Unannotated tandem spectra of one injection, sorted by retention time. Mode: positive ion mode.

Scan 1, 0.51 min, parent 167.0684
>50% | 120.081, 167.070
<15% | 121.083, 84.960, 149.059, 120.054, 149.089, 154.047, 102.970, 119.076, 93.067, 134.036, 143.999, 132.057, 89.057, 139.034, 148.036

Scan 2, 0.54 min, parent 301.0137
>50% | 221.060
15-50% | 186.090, 301.015
<15% | 169.059, 223.055, 219.043, 204.030, 222.059, 167.034, 159.078, 168.070, 209.073, 108.072, 102.091, 159.104, 182.004, 238.087, 124.085, 153.051, 156.014, 170.026, 299.107, 299.146, 114.055, 194.058, 256.972, 206.093, 282.053, 160.083, 164.905, 282.097, 283.946, 159.015, 165.042, 126.089, 193.067

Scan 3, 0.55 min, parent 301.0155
>50% | 221.059
15-50% | 186.091, 185.085, 169.052, 222.061
<15% | 301.016, 219.040, 204.033, 223.059, 202.106, 157.083, 187.080, 177.053, 299.152, 141.053, 135.063, 184.036, 212.034, 258.078, 151.087, 168.074, 80.068, 273.082, 299.190, 143.065, 159.080, 235.023, 249.042, 98.060, 206.028, 224.058, 150.017, 236.076, 185.042, 299.072, 178.051

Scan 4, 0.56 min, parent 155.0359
>50% | 137.023
15-50% | 155.034
<15% | 138.025, 146.048, 117.036, 132.001, 111.047, 81.069, 145.018, 131.047, 111.080, 132.041, 126.061, 132.079, 136.920, 138.102, 139.075, 74.977, 131.971

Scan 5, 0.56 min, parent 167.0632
>50% | 120.081, 149.060
15-50% | 125.066, 143.999, 120.064, 109.069, 149.098, 124.088, 91.057, 131.039, 143.009, 121.098
<15% | 137.052, 93.073, 121.085, 139.040, 162.009

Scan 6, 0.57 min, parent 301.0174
>50% | 221.059, 186.090
15-50% | 222.060, 185.085, 169.062
<15% | 301.015, 204.031, 223.058, 161.061, 192.141, 137.025, 124.032, 179.078, 218.074, 195.070, 128.047, 236.941, 198.076, 170.075, 219.045, 290.014, 189.068, 107.062, 151.035, 125.025, 85.028, 210.078, 79.055, 125.072, 146.058, 184.074, 81.069, 205.014, 281.121, 299.160, 123.047

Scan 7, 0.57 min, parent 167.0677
>50% | 167.069
15-50% | 120.079
<15% | 103.056, 102.968, 121.097, 141.056, 123.041, 126.040, 119.032, 104.073, 107.086, 142.965, 162.024, 132.043, 92.014, 87.999, 125.064, 141.093, 125.987, 150.086, 133.940, 124.944, 143.002, 149.018

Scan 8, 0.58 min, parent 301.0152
>50% | 221.059, 186.091
15-50% | 223.058, 222.059, 185.082, 169.045, 204.033
<15% | 171.069, 301.011, 167.077, 126.058, 105.048, 123.127, 220.026, 95.088, 187.091, 141.057, 210.076, 154.084, 271.136, 169.069, 204.062, 214.961, 245.097, 93.056, 186.067, 284.087, 94.998, 142.047, 193.075, 299.128, 201.045, 249.093, 182.991, 259.041, 172.943

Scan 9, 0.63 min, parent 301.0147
>50% | 221.059
15-50% | 186.089, 185.083
<15% | 223.056, 222.059, 301.015, 204.029, 184.069, 267.101, 299.145, 169.066, 219.040, 151.037, 187.094, 86.099, 221.094, 113.071, 87.045, 182.087

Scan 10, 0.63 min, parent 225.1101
>50% | 225.109
15-50% | 181.079
<15% | 167.075, 179.069, 123.043, 171.011, 163.126, 183.154, 141.950, 156.976, 207.136, 207.075, 121.067, 179.037, 206.080, 215.103, 116.089, 191.040, 207.062, 209.083, 133.048, 181.955

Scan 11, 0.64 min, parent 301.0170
>50% | 221.059
15-50% | 186.089, 223.055, 185.083
<15% | 301.019, 222.059, 204.032, 187.095, 107.059, 278.071, 299.089, 163.044, 244.132, 140.012, 157.082

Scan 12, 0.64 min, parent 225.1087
>50% | 225.111
<15% | 155.028, 129.030, 134.111, 162.055, 136.930, 197.081, 168.069, 147.093, 166.061, 209.099, 149.097, 184.970, 139.077, 155.118, 209.140, 168.102

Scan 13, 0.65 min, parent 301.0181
>50% | 221.061
15-50% | 186.091, 223.056, 222.061, 301.016
<15% | 185.082, 299.145, 169.068, 157.082, 299.103, 141.055, 283.083, 125.059, 219.039

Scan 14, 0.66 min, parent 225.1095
>50% | 225.107
15-50% | 193.035
<15% | 146.966, 223.104, 145.058, 195.062, 207.099, 161.023, 179.106, 149.095, 156.989, 201.035, 206.084, 211.020, 112.087, 163.097, 220.997, 81.070, 184.975, 99.046, 139.036, 161.943, 207.079, 215.041

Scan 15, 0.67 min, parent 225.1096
>50% | 225.111
<15% | 105.038, 95.048, 163.036, 180.035, 208.070, 201.060, 142.055, 207.105, 214.068, 205.050, 183.035, 208.106, 98.981, 134.061, 136.074, 223.109, 159.841, 192.095, 167.068, 203.995

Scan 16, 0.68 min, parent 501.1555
>50% | 501.153
15-50% | 243.044, 298.147, 187.034, 299.150, 323.108, 244.052
<15% | 201.098, 365.130, 203.047, 287.085, 326.140, 329.130, 341.108, 499.022, 245.031, 257.046, 310.129, 323.011, 328.099, 318.102, 139.059, 168.082, 231.065, 248.957, 249.040, 285.075, 324.048, 128.073, 229.063, 173.013, 175.032, 307.147, 435.042, 213.082, 217.056

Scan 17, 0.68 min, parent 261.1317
>50% | 261.134
<15% | 86.093, 243.990, 187.090, 197.091, 177.051, 216.070, 93.070, 123.092, 96.053, 128.044, 121.065, 122.018, 154.093, 223.056, 244.136, 118.085, 119.048, 233.077, 158.969, 218.098, 198.050, 222.025

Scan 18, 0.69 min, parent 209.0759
>50% | 209.077
<15% | 154.977, 148.078, 133.047, 188.044, 204.998, 193.066, 141.022, 153.055, 160.019, 194.087, 149.043, 193.010, 177.055, 198.037, 80.052, 162.054, 118.931, 149.094, 180.079, 190.988, 97.993

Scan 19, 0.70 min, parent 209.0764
>50% | 209.078
<15% | 124.098, 136.087, 173.045, 175.141, 189.026, 105.064, 157.080, 193.063, 183.018, 190.088, 193.014, 193.124, 127.007, 162.075, 121.063, 191.034, 205.080

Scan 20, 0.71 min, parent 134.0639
>50% | 134.063
<15% | 89.059, 121.031, 113.963, 125.986, 117.088, 131.054

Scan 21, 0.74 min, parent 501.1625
>50% | 501.158
15-50% | 244.042
<15% | 283.118, 214.967, 323.080, 197.076, 299.169, 225.067, 416.971, 209.068, 320.083, 320.161, 448.184, 211.017, 287.145, 222.067, 377.020, 485.202, 137.059, 187.092, 257.076, 269.034, 311.103, 311.152, 237.027, 288.034, 304.084, 325.166, 214.085, 271.022, 323.136, 325.034, 183.110, 195.114, 264.936, 321.236

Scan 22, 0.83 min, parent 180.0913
>50% | 171.086, 180.092
<15% | 161.064, 143.108, 151.067, 162.083, 125.094, 159.066, 162.061, 157.080, 79.047, 121.067, 168.074, 123.079, 127.005, 85.064, 111.969, 111.044, 144.058, 135.112, 153.051, 147.039, 169.087, 172.087, 123.043

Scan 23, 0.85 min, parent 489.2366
>50% | 329.129
15-50% | 331.141, 330.131, 217.073, 269.065, 169.016, 313.137
<15% | 261.032, 289.010, 345.065, 237.031, 241.046, 314.175, 320.107, 390.049, 173.054, 327.134, 235.051, 255.051, 486.267, 187.059, 225.015, 253.047, 309.103, 370.111, 474.079, 167.038, 179.087, 221.017, 180.091, 356.139, 85.030, 123.014, 195.998, 289.948, 341.085

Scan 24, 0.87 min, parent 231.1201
>50% | 231.120
<15% | 197.114, 221.066, 147.054, 143.105, 150.043, 179.069, 195.058, 149.044

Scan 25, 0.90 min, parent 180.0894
>50% | 180.089, 171.086
15-50% | 143.107
<15% | 85.064, 163.030, 156.980, 118.109, 154.056, 155.039, 173.049, 127.051, 158.078, 163.057, 162.080, 144.056, 147.046, 153.066, 141.024, 121.097, 142.071, 133.101

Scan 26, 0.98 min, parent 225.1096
>50% | 225.112
<15% | 180.077, 184.051, 209.143, 204.055, 193.034, 125.059, 173.132, 189.037, 107.085, 208.125, 219.022, 121.064, 174.044, 209.086, 151.110, 217.068

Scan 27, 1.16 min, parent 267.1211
>50% | 267.120
<15% | 208.030, 114.091, 159.048, 167.102, 198.091, 237.034, 135.077, 217.034, 134.998, 99.045, 191.102, 209.081, 95.075, 248.101, 265.138

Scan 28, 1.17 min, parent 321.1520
>50% | 321.150
15-50% | 303.140
<15% | 223.123, 161.024, 247.057, 319.188, 174.117, 127.068, 165.063, 222.081, 256.054, 319.149, 206.074, 246.114, 241.022, 260.074, 267.053, 303.047, 224.117, 285.137, 162.992, 189.049, 283.168, 285.077, 107.088, 141.091, 161.055, 222.009, 245.034, 285.113, 79.051, 209.039, 188.031

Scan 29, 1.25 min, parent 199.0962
>50% | 199.093
15-50% | 181.084, 182.088
<15% | 194.998, 148.055, 153.048, 183.103, 125.037, 139.074, 131.037, 121.064, 153.091, 147.081, 84.960, 159.968, 81.075, 147.031, 176.985, 95.047, 125.063, 163.084, 175.044, 163.113

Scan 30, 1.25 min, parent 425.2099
>50% | 225.109, 139.040, 291.086, 223.095, 123.044
15-50% | 292.090, 207.066, 165.055
<15% | 224.098, 163.039, 267.127, 161.062, 147.043, 143.051, 140.043, 205.084, 180.074, 293.103, 123.022, 147.129, 225.071, 226.109, 227.030, 356.064, 105.030, 179.063, 239.130, 255.039, 170.080, 255.092, 265.124, 95.051, 177.054, 391.404, 252.081, 271.082
